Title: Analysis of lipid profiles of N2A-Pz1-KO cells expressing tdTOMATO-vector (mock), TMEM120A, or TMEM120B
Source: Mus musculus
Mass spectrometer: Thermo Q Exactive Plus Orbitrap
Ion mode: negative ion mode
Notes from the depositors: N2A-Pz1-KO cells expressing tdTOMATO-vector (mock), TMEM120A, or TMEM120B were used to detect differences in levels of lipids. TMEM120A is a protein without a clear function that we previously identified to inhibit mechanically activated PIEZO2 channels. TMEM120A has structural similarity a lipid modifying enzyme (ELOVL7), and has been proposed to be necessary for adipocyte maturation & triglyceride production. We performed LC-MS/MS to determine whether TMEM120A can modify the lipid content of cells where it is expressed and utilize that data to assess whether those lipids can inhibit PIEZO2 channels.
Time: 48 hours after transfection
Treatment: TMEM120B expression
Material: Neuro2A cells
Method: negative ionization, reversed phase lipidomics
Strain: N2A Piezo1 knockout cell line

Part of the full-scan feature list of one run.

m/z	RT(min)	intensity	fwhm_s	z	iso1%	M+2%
1079.6317	9.53	5.4e4	15	-	-	-
215.1287	9.53	5.4e4	4	-	-	-
482.3038	9.53	4.8e4	8	-	-	-
486.3409	9.53	4.8e4	3	-	-	-
464.1378	9.54	1.2e5	13	1	31	-
769.4165	9.54	8.8e4	5	-	-	-
303.2019	9.54	7.5e4	11	-	-	-
399.2557	9.54	7.4e4	10	-	-	-
365.2359	9.54	6.3e4	8	-	-	-
411.0845	9.54	5.1e4	15	-	-	-
1005.5982	9.55	3.2e5	4	1	51	15
335.2171	9.55	3.1e5	11	-	-	-
626.3387	9.55	3.0e5	13	1	23	-
334.2233	9.55	1.6e5	16	-	-	-
201.0254	9.55	1.5e5	11	-	-	-
369.1967	9.55	1.2e5	8	-	-	-
421.2722	9.55	1.1e5	8	-	-	-
931.5812	9.55	9.4e4	8	-	-	-
233.0816	9.55	8.8e4	10	-	-	-
518.4055	9.55	8.2e4	10	-	-	-
356.1865	9.55	7.0e4	9	-	-	-
1055.6306	9.55	6.8e4	8	1	62	-
337.2051	9.55	6.3e4	5	-	-	-
471.2618	9.55	5.7e4	3	-	-	-
468.2815	9.55	4.9e4	4	-	-	-
398.2127	9.55	4.9e4	8	-	-	-
738.3920	9.56	7.0e4	7	-	-	-
1027.5795	9.56	7.0e4	8	-	-	-
709.4303	9.56	6.8e4	5	-	-	-
371.1937	9.56	6.4e4	10	-	-	-
477.9656	9.56	4.7e4	6	-	-	-
727.3681	9.56	4.5e4	10	-	-	-
298.2466	9.57	2.7e5	30	-	-	-
501.3063	9.57	1.2e5	7	-	-	-
665.4226	9.57	5.9e4	11	-	-	-
526.1647	9.57	4.7e4	8	-	-	-
396.2157	9.58	1.4e5	12	-	-	-
478.6245	9.58	9.9e4	18	-	-	-
983.6049	9.58	9.8e4	3	-	-	-
336.2204	9.58	6.4e4	8	-	-	-
587.2711	9.58	5.5e4	7	-	-	-
242.0822	9.58	4.6e4	15	-	-	-
1007.6919	9.58	8.3e4	4	-	-	-
955.5837	9.58	7.9e4	7	-	-	-
648.3493	9.58	7.8e4	17	-	-	-
685.2015	9.58	7.1e4	5	-	-	-
281.2488	9.59	2.0e5	12	-	-	-
737.3884	9.59	1.4e5	11	-	-	-
390.2680	9.59	1.3e5	9	-	-	-
505.3019	9.59	1.2e5	8	-	-	-
490.2806	9.59	1.2e5	8	-	-	-
375.2366	9.59	1.2e5	3	-	-	-
1004.5833	9.59	1.1e5	5	-	-	-
721.5224	9.59	8.9e4	10	-	-	-
507.3165	9.59	7.1e4	15	-	-	-
1003.6036	9.59	7.0e4	12	-	-	-
541.2891	9.59	6.7e4	7	-	-	-
1105.6475	9.59	6.3e4	16	-	-	-
311.2226	9.59	5.6e4	6	-	-	-
1078.6245	9.59	5.1e4	6	-	-	-
255.1965	9.59	4.9e4	9	-	-	-
506.3247	9.61	3.5e5	23	1	37	-
1023.6444	9.61	3.0e5	12	1	79	21
642.3771	9.61	1.6e5	10	-	-	-
556.3174	9.61	1.5e5	21	-	-	-
377.2269	9.61	1.5e5	4	-	-	-
631.3807	9.61	8.9e4	6	-	-	-
211.0975	9.61	8.8e4	6	-	-	-
470.2546	9.61	6.0e4	7	-	-	-
507.3092	9.61	5.8e4	8	-	-	-
724.3810	9.61	5.1e4	7	-	-	-
489.2771	9.62	3.2e5	10	-	-	-
586.3989	9.62	2.0e5	10	-	-	-
1006.6887	9.62	1.1e5	6	-	-	-
467.2775	9.62	1.0e5	6	-	-	-
233.0451	9.62	7.9e4	8	-	-	-
592.3614	9.62	7.3e4	5	-	-	-
579.9139	9.62	4.6e4	9	-	-	-
727.4605	9.62	4.5e4	3	-	-	-
580.8051	9.62	4.5e4	8	-	-	-
361.2593	9.63	2.4e5	10	1	35	-
558.3144	9.63	6.6e4	9	-	-	-
504.2807	9.63	5.7e4	5	-	-	-
664.4185	9.64	1.0e5	7	-	-	-
583.3360	9.64	1.0e5	9	-	-	-
1183.7138	9.64	8.3e4	5	-	-	-
257.1757	9.64	5.5e4	8	-	-	-
341.2694	9.64	4.8e4	13	-	-	-
255.1601	9.64	4.8e4	19	-	-	-
669.4080	9.64	1.1e5	14	-	-	-
745.3718	9.64	1.1e5	12	-	-	-
285.0355	9.64	5.9e4	8	-	-	-
506.3148	9.65	1.4e5	3	-	-	-
797.4474	9.65	1.3e5	9	-	-	-
410.3274	9.65	1.1e5	7	-	-	-
1108.7567	9.65	8.8e4	9	1	64	-
213.1495	9.65	6.8e4	17	-	-	-
227.0539	9.66	3.8e5	14	-	-	-
551.3177	9.66	1.2e5	15	1	32	-
387.2902	9.66	8.0e4	10	-	-	-
206.0070	9.66	5.5e4	5	-	-	-
237.1860	9.66	4.7e4	9	-	-	-
226.0576	9.67	2.2e5	34	-	-	-
1082.6519	9.67	1.1e5	13	-	-	-
572.2974	9.67	7.1e4	17	-	-	-
744.3685	9.68	2.8e5	8	-	-	-
743.3990	9.68	1.9e5	9	1	46	-
826.3723	9.69	9.0e4	10	-	-	-
726.4567	9.69	8.5e4	12	-	-	-
267.1601	9.69	5.1e4	6	-	-	-
576.2709	9.70	8.2e4	13	-	-	-
573.3902	9.70	6.3e4	10	-	-	-
228.0573	9.70	5.4e4	18	-	-	-
1081.6491	9.70	1.7e5	16	-	-	-
233.0451	9.70	6.8e4	5	-	-	-
554.3098	9.70	6.6e4	7	-	-	-
628.2841	9.70	6.4e4	17	-	-	-
241.1445	9.70	6.3e4	4	-	-	-
367.1624	9.70	5.3e4	15	-	-	-
248.0799	9.70	5.0e4	4	-	-	-
282.2517	9.70	5.0e4	7	-	-	-
207.9944	9.70	4.7e4	5	-	-	-
537.3189	9.71	2.0e5	20	1	37	-
666.2993	9.71	8.8e4	15	-	-	-
618.2889	9.72	9.4e4	13	1	50	-
1003.5802	9.73	1.2e5	20	-	-	-
266.1511	9.73	1.1e5	34	-	-	-
541.2890	9.73	9.7e4	8	-	-	-
578.2190	9.73	9.4e4	10	-	-	-
506.2884	9.73	7.0e4	12	-	-	-
471.2626	9.73	6.8e4	9	-	-	-
232.0488	9.73	6.6e4	21	-	-	-
563.2714	9.74	1.7e5	12	-	-	-
1007.6139	9.74	1.6e5	6	-	-	-
522.2999	9.74	1.1e5	10	-	-	-
484.3311	9.74	8.5e4	7	-	-	-
229.9694	9.74	6.8e4	4	-	-	-
278.1760	9.74	6.4e4	8	-	-	-
531.3183	9.74	6.4e4	5	-	-	-
636.2827	9.74	5.9e4	8	-	-	-
311.2590	9.74	4.9e4	15	-	-	-
964.6429	9.74	4.8e4	5	-	-	-
227.1289	9.75	3.2e5	12	1	20	-
477.9601	9.75	1.1e5	12	1	29	-
1049.6592	9.75	6.3e4	5	-	-	-
256.2362	9.76	1.8e5	12	-	-	-
506.3050	9.76	5.5e4	7	-	-	-
641.5219	9.76	4.8e4	8	-	-	-
566.3077	9.77	7.4e4	7	-	-	-
617.2925	9.77	5.6e4	7	-	-	-
630.3776	9.77	2.9e5	20	1	37	-
1061.5818	9.77	9.5e4	12	1	73	25
1008.6166	9.77	8.6e4	4	-	-	-
212.1373	9.77	8.3e4	7	-	-	-
487.3436	9.77	6.0e4	11	-	-	-
433.2420	9.78	1.6e5	8	-	-	-
536.2518	9.78	9.6e4	17	-	-	-
432.2459	9.78	8.7e4	9	-	-	-
435.2752	9.78	7.1e4	6	-	-	-
1163.6500	9.78	6.7e4	17	-	-	-
564.2749	9.78	5.7e4	11	-	-	-
226.0576	9.79	2.1e5	9	-	-	-
622.3127	9.79	9.9e4	17	-	-	-
538.3513	9.79	7.9e4	4	-	-	-
961.6576	9.79	5.7e4	10	-	-	-
217.0029	9.80	3.7e5	2	-	-	-
225.1859	9.80	3.6e5	5	-	-	-
690.4360	9.80	6.7e4	9	-	-	-
389.2350	9.80	5.0e4	12	-	-	-
466.3193	9.81	8.9e4	3	-	-	-
651.3509	9.81	8.6e4	8	-	-	-
1041.6518	9.81	6.7e4	8	-	-	-
526.1648	9.81	4.5e4	5	-	-	-
959.6509	9.82	3.1e5	8	1	52	-
725.3072	9.82	6.0e4	11	-	-	-
236.0415	9.82	4.9e4	77	-	-	-
623.3736	9.83	1.3e5	14	-	-	-
1061.7169	9.83	7.7e4	5	1	62	-
217.0030	9.83	3.7e5	43	-	-	-
242.1762	9.83	1.1e5	49	-	-	-
333.2451	9.83	5.6e4	5	-	-	-
708.4465	9.83	5.4e4	15	-	-	-
516.3219	9.83	5.0e4	2	-	-	-
211.1339	9.85	3.2e5	3	-	-	-
271.2278	9.85	2.9e5	12	-	-	-
724.3038	9.85	1.7e5	19	-	-	-
526.3510	9.85	1.7e5	12	1	26	-
201.0255	9.85	1.3e5	40	-	-	-
712.4415	9.85	1.0e5	11	1	45	-
806.3079	9.85	6.7e4	22	1	45	-
279.1964	9.85	5.5e4	9	-	-	-
568.3618	9.86	3.4e5	10	1	30	9
466.3299	9.86	1.2e5	8	-	-	-
647.5577	9.86	9.6e4	9	1	43	-
983.6506	9.86	5.2e4	7	-	-	-
486.3796	9.86	4.7e4	8	-	-	-
312.2543	9.86	4.7e4	7	-	-	-
510.3197	9.87	1.9e5	12	1	35	-
478.6303	9.87	5.4e4	14	-	-	-
233.0453	9.88	7.7e4	16	-	-	-
